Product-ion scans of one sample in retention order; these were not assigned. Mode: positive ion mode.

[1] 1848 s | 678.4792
m/e  Relative
73.0673  0.052
101.0614  0.100
147.1022  0.253
165.0852  0.077
247.2180  0.094
291.2206  0.051
291.2377  0.235
371.1933  0.058
371.2178  0.058
441.3299  0.188
569.3845  0.107
661.4501  1.000
678.4748  0.781

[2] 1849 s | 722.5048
m/e  Relative
147.0984  0.324
209.1102  0.063
705.4638  1.000
705.5144  0.361
722.5056  0.547

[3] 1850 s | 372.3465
m/e  Relative
73.0492  0.293
74.0467  0.069
74.0580  0.053
101.0634  0.062
129.0555  0.084
133.0083  0.043
148.0695  0.060
149.0431  0.113
207.0337  0.124
223.9352  0.111
250.9677  0.488
251.9644  0.302
266.0313  0.151
267.0028  0.321
267.9988  1.000
282.0517  0.443
355.1089  0.046
356.0470  0.047
356.0687  0.384
372.3510  0.143

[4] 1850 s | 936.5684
m/e  Relative
105.0684  0.039
133.0921  0.030
225.1277  0.164
225.1379  0.039
919.5377  0.350
919.5798  0.117
936.5562  1.000

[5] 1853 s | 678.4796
m/e  Relative
55.0591  0.035
73.0672  0.045
147.0777  0.042
147.1008  0.473
247.2033  0.055
271.1564  0.038
291.2354  0.338
315.1887  0.041
441.3166  0.147
441.3366  0.049
569.3962  0.111
661.4399  0.765
661.4691  0.315
678.4795  1.000

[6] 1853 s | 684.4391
m/e  Relative
73.0460  0.040
147.0607  0.105
207.0329  0.125
221.0761  0.129
266.9921  0.083
281.0497  0.048
324.9672  0.026
324.9922  0.059
339.0375  0.027
341.0237  0.333
355.0562  0.054
355.0780  0.095
400.9707  0.043
429.0823  0.508
684.4353  1.000

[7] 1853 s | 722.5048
m/e  Relative
73.0653  0.060
73.0722  0.061
89.0631  0.067
101.0563  0.047
121.0666  0.104
133.0807  0.054
147.1051  0.486
291.2225  0.040
335.2581  0.043
415.2322  0.192
485.3189  0.572
541.3647  0.275
705.4627  1.000
705.4744  0.282
705.4935  0.376

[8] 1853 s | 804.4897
m/e  Relative
89.0598  0.032
105.0693  0.044
133.0874  0.047
177.1062  0.032
193.1269  0.007
221.1477  0.014
225.1303  0.065
269.1419  0.008
313.1613  0.026
329.1990  0.035
373.2025  0.084
683.4006  0.063
787.4274  0.040
787.4557  0.142
787.4897  0.101
804.4893  1.000

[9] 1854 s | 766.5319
m/e  Relative
133.0833  0.036
147.1002  0.115
749.4830  0.115
766.5291  1.000

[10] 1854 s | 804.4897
m/e  Relative
89.0622  0.058
89.0685  0.049
105.0698  0.107
133.0784  0.060
133.0901  0.171
149.0854  0.064
175.0992  0.092
177.1038  0.128
221.1321  0.078
225.1258  0.157
251.1511  0.083
309.2032  0.092
373.1995  0.202
373.2189  0.202
485.2850  0.115
683.3918  0.936
787.4229  0.294
787.4549  1.000
787.4955  0.147

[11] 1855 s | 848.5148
m/e  Relative
89.0574  0.157
177.1063  0.111
221.1416  0.155
225.1258  0.125
373.1930  0.040
831.4803  0.929
848.5244  1.000

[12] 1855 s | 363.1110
m/e  Relative
56.9666  0.126
93.0036  0.049
113.0277  0.130
117.0104  0.042
160.9960  0.220
204.9788  0.275
208.9655  0.074
217.0524  0.688
221.9893  0.057
235.0624  0.206
261.0432  1.000
279.0546  0.171

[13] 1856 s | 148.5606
m/e  Relative
65.0406  1.000
93.0345  0.257
121.0292  0.382

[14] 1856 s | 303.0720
m/e  Relative
56.9687  0.239
56.9723  0.159
57.0766  0.239
106.0877  0.163
111.0186  1.000
145.0075  0.381
147.9856  0.769
160.9984  0.535
161.9912  0.939
218.0485  0.934
218.0644  0.778
236.0703  0.972
262.0506  0.341

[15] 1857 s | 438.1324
m/e  Relative
81.0332  0.086
164.9602  0.246
188.0384  0.066
191.0161  0.298
204.9579  0.892
221.9579  1.000
222.9766  0.215
235.0015  0.625
248.9470  0.908
278.0228  0.320
292.0822  0.164
301.1455  0.333
323.0197  0.819
379.0870  0.933

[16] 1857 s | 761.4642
m/e  Relative
89.0565  0.016
105.0708  0.065
121.0681  0.030
133.0847  0.105
177.1186  0.022
183.1082  0.030
225.1201  0.025
270.1562  0.045
281.0419  0.074
282.0494  0.065
283.0292  0.019
373.2143  0.091
374.2320  0.032
402.2427  0.044
505.0836  0.025
596.3535  0.054
640.3516  0.063
640.3858  0.091
744.4193  0.324
744.4749  0.015
761.4657  1.000

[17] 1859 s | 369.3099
m/e  Relative
70.0679  0.211
123.0140  0.054
149.0242  0.366
151.0120  0.483
151.0213  0.094
161.1247  0.094
238.9207  0.216
238.9917  1.000
240.8295  0.305
256.9266  0.079
257.0058  0.305
263.0672  0.119
301.1347  0.128

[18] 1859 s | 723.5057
m/e  Relative
71.0877  0.018
73.0663  0.020
147.1014  0.194
148.1008  0.046
148.1106  0.057
163.1035  0.024
203.1298  0.074
247.2040  0.052
291.2323  0.060
292.2266  0.024
335.2602  0.060
359.2142  0.036
415.2290  0.077
485.3706  0.031
486.3543  0.052
540.4046  0.022
542.3638  0.049
614.4535  0.035
706.4709  0.306
706.5038  0.294
723.5038  1.000

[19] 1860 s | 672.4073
m/e  Relative
89.0620  0.053
105.0720  0.133
121.0585  0.021
133.0851  0.082
177.1056  0.081
209.1146  0.056
221.1325  0.064
225.1281  0.143
251.1396  0.024
269.1597  0.085
297.1683  0.022
301.1556  0.030
302.1483  0.030
313.1921  0.023
373.2121  0.146
394.3085  0.034
447.2527  0.041
447.2760  0.046
463.2677  0.037
551.3240  0.524
655.3851  0.516
672.4051  1.000

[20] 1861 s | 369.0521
m/e  Relative
149.0191  0.612
151.0147  0.520
166.9427  0.103
167.0038  0.069
195.0057  0.074
238.9212  0.369
238.9365  0.082
238.9934  1.000
313.0631  0.188

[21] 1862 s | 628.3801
m/e  Relative
105.0685  0.367
121.0653  0.076
177.1089  0.130
209.1167  0.050
225.1209  0.161
269.1449  0.171
315.1839  0.123
373.2107  0.134
403.2366  0.392
507.2666  0.100
507.2946  1.000
611.3481  0.596
611.3760  0.461

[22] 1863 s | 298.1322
m/e  Relative
56.9690  0.081
73.0499  0.061
111.0138  0.264
113.0286  0.247
144.9922  0.043
149.0196  0.219
149.0321  0.131
150.0262  0.132
156.8982  0.045
160.9907  0.204
167.9939  0.186
191.9953  0.248
204.9881  0.205
208.0312  0.310
217.0499  1.000
249.9901  0.255
261.0447  0.289
266.0169  0.847
282.0538  0.872

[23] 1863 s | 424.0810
m/e  Relative
105.0343  0.225
131.9664  0.112
149.0227  0.906
204.9518  0.070
208.9825  0.053
217.0506  0.108
221.9567  1.000
248.9420  0.308
262.0575  0.079
278.0240  0.712
364.1323  0.140
424.0761  0.151

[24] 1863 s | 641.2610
m/e  Relative
160.9892  0.108
204.9790  0.046
217.0559  0.510
235.0664  0.196
261.0427  0.616
279.0586  0.071
363.1143  1.000

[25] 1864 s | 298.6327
m/e  Relative
56.9652  0.186
57.0723  0.047
111.0112  0.130
111.0179  0.195
116.9982  0.067
144.9941  0.446
147.9813  0.225
160.9985  0.313
192.9979  0.086
202.9897  0.264
204.9852  0.088
217.0452  1.000
249.9883  0.634
250.9773  0.733
250.9918  0.831
266.0144  0.151
266.0283  0.302
267.0028  0.302
282.0502  0.829
283.0450  0.831

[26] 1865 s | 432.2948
m/e  Relative
72.0822  0.187
107.0870  0.349
119.0843  1.000
135.0770  0.284

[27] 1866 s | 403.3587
m/e  Relative
129.0186  0.185
185.0799  0.040
283.2636  0.216
284.2654  1.000
295.0981  0.068
313.0931  0.052
385.0715  0.097
385.0897  0.116
403.3530  0.119

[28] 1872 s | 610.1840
m/e  Relative
73.0488  0.059
147.0700  0.099
207.0274  0.099
221.0815  0.239
266.9984  0.421
281.0507  0.389
355.0664  1.000
400.9837  0.217
400.9983  0.053
415.0349  0.174
489.0588  0.102
610.1796  0.283

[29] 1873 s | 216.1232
m/e  Relative
51.0267  0.108
69.0373  0.126
70.0690  0.169
71.0517  0.127
84.0775  0.185
86.0997  0.070
92.9021  0.049
126.0902  0.424
133.9271  0.117
133.9377  0.058
163.0650  0.193
198.1120  0.780
216.1210  1.000

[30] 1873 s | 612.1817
m/e  Relative
73.0501  0.074
147.0658  0.174
221.0828  0.171
222.0817  0.256
266.9956  0.654
268.0021  0.563
268.9859  0.235
269.0021  0.094
281.0495  0.096
281.0618  0.096
282.0363  0.144
283.0421  0.482
283.0616  0.193
326.9742  0.052
355.0695  1.000
356.0618  0.054
356.0757  0.244
356.0951  0.054
357.0663  0.759
357.0865  0.163
386.9368  0.113
401.9822  0.115
402.9829  0.461

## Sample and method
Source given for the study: vinegar
Instrument: Agilent 5977B,  TripleTOF5600
Material: commercial vinegar
Study: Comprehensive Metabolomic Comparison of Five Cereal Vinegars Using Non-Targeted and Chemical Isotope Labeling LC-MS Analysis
